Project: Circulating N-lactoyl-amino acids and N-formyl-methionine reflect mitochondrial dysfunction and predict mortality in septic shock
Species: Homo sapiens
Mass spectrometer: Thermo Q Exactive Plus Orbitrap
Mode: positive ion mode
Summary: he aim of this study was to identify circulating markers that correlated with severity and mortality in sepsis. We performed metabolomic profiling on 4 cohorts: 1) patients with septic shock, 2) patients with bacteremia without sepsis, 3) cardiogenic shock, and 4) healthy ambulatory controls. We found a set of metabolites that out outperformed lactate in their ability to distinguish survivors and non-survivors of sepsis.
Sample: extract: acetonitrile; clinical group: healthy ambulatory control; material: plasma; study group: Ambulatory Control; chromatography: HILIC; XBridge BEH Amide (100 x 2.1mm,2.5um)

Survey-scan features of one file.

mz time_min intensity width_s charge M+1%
707.075 3.68 3.3e5 23 1 9
450.047 3.68 3.2e5 23 - -
136.076 3.68 2.7e5 6 - -
319.165 3.68 2.6e5 9 1 15
181.037 3.68 2.6e5 19 - -
170.045 3.68 2.5e5 6 - -
190.097 3.68 2.5e5 6 - -
503.050 3.68 2.4e5 23 - -
148.043 3.68 2.3e5 8 - -
554.056 3.68 2.1e5 25 1 46
207.113 3.68 2.1e5 9 - -
721.054 3.68 1.9e5 27 - -
553.058 3.68 1.8e5 19 - -
551.061 3.68 1.6e5 18 - -
266.116 3.68 1.6e5 6 - -
232.043 3.68 1.5e5 23 - -
397.044 3.68 1.4e5 15 - -
289.041 3.68 1.3e5 18 - -
95.013 3.68 1.3e5 5 - -
339.047 3.68 1.2e5 18 - -
658.066 3.68 1.1e5 26 - -
101.071 3.68 1.1e5 55 - -
660.063 3.68 1.1e5 24 - -
605.061 3.68 1.0e5 24 1 36
171.076 3.68 9.7e4 6 - -
662.060 3.68 8.2e4 26 - -
872.075 3.68 5.8e4 25 - -
158.154 3.68 5.6e4 6 - -
219.113 3.68 5.6e4 5 - -
656.068 3.68 5.6e4 21 - -
301.139 3.68 4.9e4 9 - -
312.547 3.68 4.9e4 14 - -
871.076 3.68 4.6e4 19 - -
418.553 3.68 4.3e4 13 - -
194.070 3.68 4.2e4 23 - -
449.047 3.68 3.9e4 18 - -
143.064 3.68 3.4e4 19 - -
183.035 3.68 2.9e4 15 - -
196.060 3.70 8.6e5 9 1 10
192.065 3.70 3.6e5 5 - -
146.060 3.70 2.1e5 7 - -
127.050 3.70 1.8e5 14 - -
114.055 3.70 1.8e5 18 - -
76.039 3.70 1.8e5 14 - -
124.039 3.70 1.6e5 20 - -
292.158 3.70 1.0e5 9 - -
874.073 3.70 8.8e4 18 1 77
873.075 3.70 7.5e4 16 - -
98.060 3.70 7.1e4 31 - -
128.045 3.70 6.0e4 19 - -
172.170 3.70 5.7e4 5 - -
664.056 3.70 5.2e4 20 - -
174.055 3.70 4.9e4 9 - -
205.064 3.70 4.4e4 6 - -
271.227 3.70 4.0e4 24 - -
95.024 3.70 3.9e4 31 - -
145.069 3.70 3.6e4 23 - -
131.082 3.70 3.3e4 38 - -
152.034 3.70 3.3e4 8 - -
240.102 3.72 6.6e5 9 1 15
74.096 3.72 4.7e5 10 - -
272.185 3.72 1.8e5 9 1 18
301.118 3.72 1.2e5 17 1 25
224.091 3.72 8.8e4 6 - -
217.107 3.72 7.8e4 11 - -
146.081 3.72 7.3e4 6 - -
126.022 3.72 7.2e4 6 - -
160.097 3.72 6.7e4 5 - -
100.039 3.72 6.2e4 52 - -
125.096 3.72 6.0e4 5 - -
107.086 3.72 5.9e4 6 - -
500.285 3.72 5.8e4 6 - -
155.045 3.72 5.6e4 6 - -
221.153 3.72 5.1e4 5 - -
191.081 3.72 4.9e4 7 - -
168.102 3.72 4.5e4 6 - -
167.107 3.72 4.5e4 10 - -
195.113 3.72 4.3e4 9 - -
95.086 3.72 4.2e4 38 - -
132.065 3.72 4.1e4 25 - -
221.190 3.72 3.7e4 5 - -
81.070 3.72 3.3e4 21 - -
185.117 3.72 3.3e4 12 - -
184.097 3.72 3.3e4 24 - -
170.117 3.74 7.7e5 5 - -
124.087 3.74 7.0e5 48 - -
188.128 3.74 2.6e5 5 - -
153.041 3.74 2.6e5 12 - -
125.071 3.74 2.5e5 24 - -
255.097 3.74 2.0e5 6 - -
155.056 3.74 2.0e5 6 - -
123.055 3.74 1.9e5 15 - -
98.071 3.74 1.8e5 52 - -
239.091 3.74 1.8e5 6 - -
142.123 3.74 1.6e5 6 - -
182.048 3.74 1.4e5 5 - -
203.048 3.74 1.2e5 5 - -
187.071 3.74 1.1e5 7 - -
246.124 3.74 1.1e5 11 - -
152.071 3.74 1.1e5 36 - -
170.970 3.74 1.0e5 6 - -
204.087 3.74 9.9e4 9 - -
141.066 3.74 9.8e4 17 - -
97.076 3.74 9.4e4 14 - -
124.112 3.74 9.3e4 5 - -
153.091 3.74 8.9e4 6 - -
138.055 3.74 8.7e4 14 - -
151.039 3.74 7.6e4 5 - -
168.065 3.74 5.8e4 11 - -
146.980 3.74 5.7e4 34 - -
238.107 3.74 5.3e4 12 - -
71.060 3.74 5.3e4 31 - -
152.107 3.74 5.2e4 6 - -
127.075 3.74 5.2e4 9 - -
180.069 3.74 5.1e4 5 - -
155.070 3.74 4.9e4 39 - -
135.080 3.74 4.5e4 39 - -
226.071 3.74 4.3e4 5 - -
236.095 3.74 4.2e4 5 - -
137.060 3.74 3.8e4 18 - -
95.060 3.74 3.5e4 41 - -
108.044 3.74 3.4e4 21 - -
204.123 3.74 3.4e4 12 - -
173.081 3.74 3.3e4 14 - -
113.060 3.74 3.3e4 31 - -
156.102 3.74 3.2e4 14 - -
190.144 3.74 3.0e4 10 - -
171.101 3.74 2.9e4 14 - -
144.982 3.76 1.2e5 43 - -
186.076 3.76 1.0e5 18 - -
344.139 3.76 9.5e4 9 - -
528.280 3.76 7.2e4 11 - -
245.059 3.76 5.3e4 5 - -
176.074 3.76 3.4e4 16 - -
271.092 3.78 2.6e5 9 1 14
361.165 3.78 1.9e5 9 1 23
175.071 3.78 1.5e5 9 - -
256.224 3.78 1.1e5 7 - -
466.316 3.78 9.9e4 7 1 29
108.081 3.78 8.8e4 12 - -
416.155 3.78 7.0e4 5 - -
448.305 3.78 4.9e4 6 - -
430.295 3.78 4.7e4 7 - -
269.190 3.78 4.2e4 5 - -
229.154 3.78 4.2e4 5 - -
230.102 3.78 3.8e4 5 - -
254.220 3.81 3.2e5 7 - -
150.112 3.81 2.4e5 6 - -
85.028 3.81 2.4e5 9 - -
180.102 3.81 1.4e5 9 - -
633.255 3.81 1.1e5 7 1 48
184.060 3.81 9.7e4 5 - -
187.096 3.81 8.0e4 9 - -
252.125 3.81 5.8e4 7 - -
286.140 3.81 5.7e4 7 - -
210.076 3.81 5.7e4 7 - -
154.086 3.81 5.2e4 29 - -
323.171 3.81 4.4e4 17 - -
247.167 3.81 4.0e4 9 - -
285.083 3.81 3.7e4 5 - -
166.050 3.81 3.7e4 5 - -
115.095 3.81 3.0e4 38 - -
293.097 3.81 3.0e4 5 - -
237.148 3.81 3.0e4 9 - -
100.112 3.83 8.3e5 9 1 5
100.022 3.83 4.7e5 6 - -
244.065 3.83 2.0e5 9 - -
347.221 3.83 1.3e5 5 - -
277.209 3.83 7.4e4 5 - -
251.075 3.83 6.9e4 9 - -
239.106 3.83 5.1e4 11 - -
243.069 3.83 4.7e4 8 - -
189.069 3.83 3.8e4 8 - -
364.142 3.83 3.6e4 19 - -
201.051 3.83 3.4e4 11 - -
202.050 3.83 3.3e4 9 - -
720.019 3.83 3.0e4 11 - -
266.139 3.85 3.7e5 8 1 16
337.142 3.85 2.0e5 14 1 16
299.139 3.85 1.7e5 14 1 21
203.081 3.85 1.3e5 11 - -
269.138 3.85 1.2e5 6 - -
269.175 3.85 1.2e5 6 - -
302.196 3.85 1.1e5 9 - -
118.065 3.85 1.1e5 8 - -
112.039 3.85 1.0e5 5 - -
176.103 3.85 9.3e4 8 - -
256.820 3.85 7.1e4 15 - -
274.118 3.85 6.6e4 5 - -
254.824 3.85 6.1e4 14 - -
105.000 3.85 5.3e4 5 - -
279.159 3.85 5.2e4 12 - -
314.779 3.85 4.3e4 13 - -
212.092 3.85 3.9e4 13 - -
258.818 3.85 3.7e4 13 - -
229.118 3.85 3.4e4 6 - -
185.056 3.85 3.4e4 15 - -
198.051 3.85 3.3e4 13 - -
257.226 3.87 6.9e5 6 1 22
162.055 3.87 3.5e5 6 - -
144.066 3.87 3.4e5 8 - -
300.057 3.87 1.4e5 6 - -
206.117 3.87 6.5e4 8 - -
222.076 3.87 4.5e4 8 - -
315.080 3.87 4.0e4 9 - -
271.075 3.87 3.8e4 5 - -
229.049 3.89 8.0e5 6 1 13
80.948 3.89 7.4e5 15 - -
173.128 3.89 5.8e5 14 1 8
137.046 3.89 4.5e5 8 - -
298.114 3.89 2.7e5 8 - -
96.922 3.89 2.1e5 14 - -
166.072 3.89 1.9e5 8 - -
196.865 3.89 9.5e4 13 - -
310.165 3.89 9.3e4 6 - -
535.287 3.89 8.7e4 5 - -
316.086 3.89 8.2e4 6 - -
209.117 3.89 8.0e4 5 - -
134.060 3.89 7.9e4 6 - -
343.005 3.89 7.4e4 14 - -
191.107 3.89 7.3e4 5 - -
112.896 3.89 6.5e4 13 - -
345.002 3.89 5.7e4 11 - -
249.021 3.89 5.6e4 9 - -
163.053 3.89 5.1e4 15 - -
194.102 3.89 4.9e4 21 - -
142.061 3.89 4.7e4 35 - -
269.088 3.89 4.7e4 6 - -
312.155 3.89 4.2e4 13 - -
140.903 3.89 4.0e4 14 - -
239.139 3.89 3.6e4 6 - -
200.859 3.89 3.4e4 13 - -
716.025 3.89 3.1e4 38 - -
147.117 3.89 3.1e4 5 - -
217.122 3.89 3.0e4 5 - -
162.076 3.91 7.0e5 5 - -
170.081 3.91 6.8e5 6 1 10
405.081 3.91 5.8e5 5 1 22
162.058 3.91 3.7e5 6 - -
427.063 3.91 3.7e5 6 1 21
82.945 3.91 2.8e5 14 - -
145.032 3.91 2.6e5 6 - -
128.016 3.91 2.0e5 5 - -
220.129 3.91 2.0e5 5 - -
237.087 3.91 1.4e5 6 - -
197.102 3.91 1.3e5 6 - -
443.037 3.91 1.3e5 5 - -
162.022 3.91 1.2e5 8 - -
270.170 3.91 1.1e5 6 - -
270.134 3.91 1.0e5 9 - -
235.133 3.91 9.8e4 6 - -
89.035 3.91 9.5e4 16 - -
198.862 3.91 8.6e4 15 - -
98.919 3.91 7.6e4 14 - -
402.139 3.91 6.7e4 5 - -
211.133 3.91 6.6e4 5 - -
130.930 3.91 6.6e4 21 - -
188.092 3.91 6.5e4 13 - -
138.906 3.91 6.3e4 14 - -
244.850 3.91 5.7e4 11 - -
253.143 3.91 5.3e4 8 - -
186.891 3.91 5.0e4 13 - -
169.053 3.91 4.3e4 9 - -
207.138 3.91 4.2e4 5 - -
341.008 3.91 4.0e4 33 - -
189.087 3.91 3.9e4 5 - -
250.988 3.91 3.7e4 11 - -
188.888 3.91 3.7e4 10 - -
139.025 3.91 3.4e4 13 - -
304.805 3.91 3.1e4 9 - -
149.071 3.91 3.1e4 16 - -
179.092 3.91 3.0e4 14 - -
274.085 3.93 3.7e5 6 - -
304.048 3.93 3.4e5 6 - -
134.027 3.93 2.0e5 9 - -
155.045 3.93 1.9e5 6 - -
172.072 3.93 1.3e5 8 - -
263.102 3.93 1.1e5 6 - -
85.040 3.93 9.1e4 24 - -
88.022 3.93 8.3e4 9 - -
186.112 3.93 7.3e4 10 - -
153.055 3.93 6.3e4 6 - -
111.044 3.93 5.1e4 8 - -
223.108 3.93 4.8e4 6 - -
326.030 3.93 4.7e4 5 - -
97.065 3.93 3.4e4 31 - -
217.068 3.93 3.3e4 9 - -
219.084 3.95 6.4e5 8 1 8
281.113 3.95 3.4e5 5 1 15
220.119 3.95 7.5e4 21 - -
246.847 3.95 5.9e4 9 - -
194.054 3.95 3.9e4 5 - -
287.100 3.95 3.9e4 21 - -
208.118 3.95 3.7e4 5 - -
224.128 3.95 3.6e4 8 - -
246.097 3.95 3.2e4 6 - -
128.932 3.97 2.0e5 27 - -
275.106 3.97 1.1e5 6 - -
303.095 3.97 9.9e4 5 - -
217.082 3.97 6.6e4 8 - -
183.069 3.97 6.3e4 6 - -
154.050 3.97 5.2e4 11 - -
290.160 3.97 5.2e4 6 - -
236.998 3.97 5.1e4 9 - -
300.180 3.97 4.1e4 10 - -
196.097 3.97 3.6e4 8 - -
313.100 3.97 3.3e4 6 - -
75.055 3.99 1.7e5 53 - -
176.037 3.99 6.3e4 7 - -
216.077 3.99 4.2e4 6 - -
239.063 3.99 3.7e4 7 - -
104.992 4.02 1.4e5 14 - -
160.133 4.02 1.1e5 7 - -
136.048 4.02 7.4e4 7 - -
234.876 4.02 6.3e4 11 - -
236.873 4.02 5.7e4 11 - -
409.149 4.02 5.1e4 5 - -
88.112 4.02 4.1e4 9 - -
265.035 4.04 2.8e5 9 - -
355.004 4.04 1.9e5 11 - -
73.076 4.04 1.4e5 6 - -
190.097 4.04 1.3e5 13 - -
427.159 4.04 7.2e4 8 - -
559.093 4.04 5.1e4 7 - -
138.066 4.04 4.8e4 22 - -
445.170 4.04 4.1e4 6 - -
122.060 4.04 3.7e4 38 - -
178.036 4.04 3.4e4 7 - -
157.076 4.06 6.5e5 5 - -
175.086 4.06 4.2e5 6 - -
219.076 4.06 3.0e5 7 - -
218.092 4.06 2.4e5 11 - -
158.084 4.06 2.0e5 5 - -
346.155 4.06 1.6e5 5 - -
462.196 4.06 1.2e5 10 - -
176.128 4.06 1.1e5 11 - -
581.075 4.06 1.1e5 7 - -
333.022 4.06 8.6e4 7 - -
357.001 4.06 5.8e4 7 - -
213.159 4.06 5.1e4 7 - -
125.090 4.06 4.3e4 48 - -
221.111 4.06 3.4e4 5 - -
206.095 4.08 7.0e5 7 - -
170.060 4.08 5.6e5 7 1 11
431.168 4.08 4.9e5 7 - -
91.054 4.08 4.1e5 6 - -
117.057 4.08 3.7e5 8 1 14
143.073 4.08 3.3e5 7 1 14
701.203 4.08 2.7e5 7 1 34
115.054 4.08 2.6e5 7 - -
201.065 4.08 2.2e5 6 - -
338.149 4.08 2.1e5 7 - -
679.222 4.08 1.7e5 6 1 30
467.152 4.08 1.5e5 9 - -
142.065 4.08 1.4e5 9 - -
173.071 4.08 1.4e5 9 - -
360.131 4.08 1.3e5 6 - -
228.076 4.08 1.0e5 6 - -
560.306 4.08 7.6e4 6 - -
147.113 4.08 4.7e4 9 - -
475.132 4.09 4.3e5 9 1 24
296.149 4.09 4.3e5 11 1 21
189.068 4.09 2.9e5 6 - -
160.076 4.09 2.9e5 9 - -
782.569 4.09 2.8e5 18 1 42
221.092 4.09 2.6e5 8 - -
307.144 4.09 2.0e5 6 - -
74.023 4.09 1.6e5 8 - -
145.076 4.09 1.4e5 9 - -
399.133 4.09 1.0e5 5 - -
319.981 4.09 8.6e4 5 - -
117.069 4.09 6.9e4 7 - -
156.102 4.09 6.6e4 9 - -
522.356 4.09 6.5e4 6 - -
122.071 4.09 5.2e4 7 - -
290.035 4.09 5.2e4 9 - -
378.240 4.09 4.2e4 6 - -
812.610 4.09 4.1e4 14 - -
77.038 4.11 3.7e5 7 - -
207.112 4.11 3.4e5 7 - -
148.076 4.11 1.9e5 7 - -
188.049 4.11 1.6e5 7 - -
784.582 4.11 1.3e5 18 1 51
128.107 4.11 1.2e5 9 - -
380.255 4.11 1.1e5 14 - -
431.182 4.11 1.1e5 6 - -
808.581 4.11 1.0e5 16 - -
520.339 4.11 9.7e4 9 - -
428.172 4.11 9.6e4 5 - -
780.551 4.11 9.5e4 11 - -
287.160 4.11 9.1e4 10 - -
116.082 4.11 9.0e4 7 - -
806.567 4.11 8.9e4 18 - -
570.319 4.11 8.5e4 7 - -
182.081 4.11 8.1e4 16 - -
263.139 4.11 6.1e4 11 - -
288.085 4.11 4.1e4 12 - -
89.079 4.11 3.6e4 48 - -
167.083 4.13 8.6e5 7 - -
190.086 4.13 8.1e5 7 - -
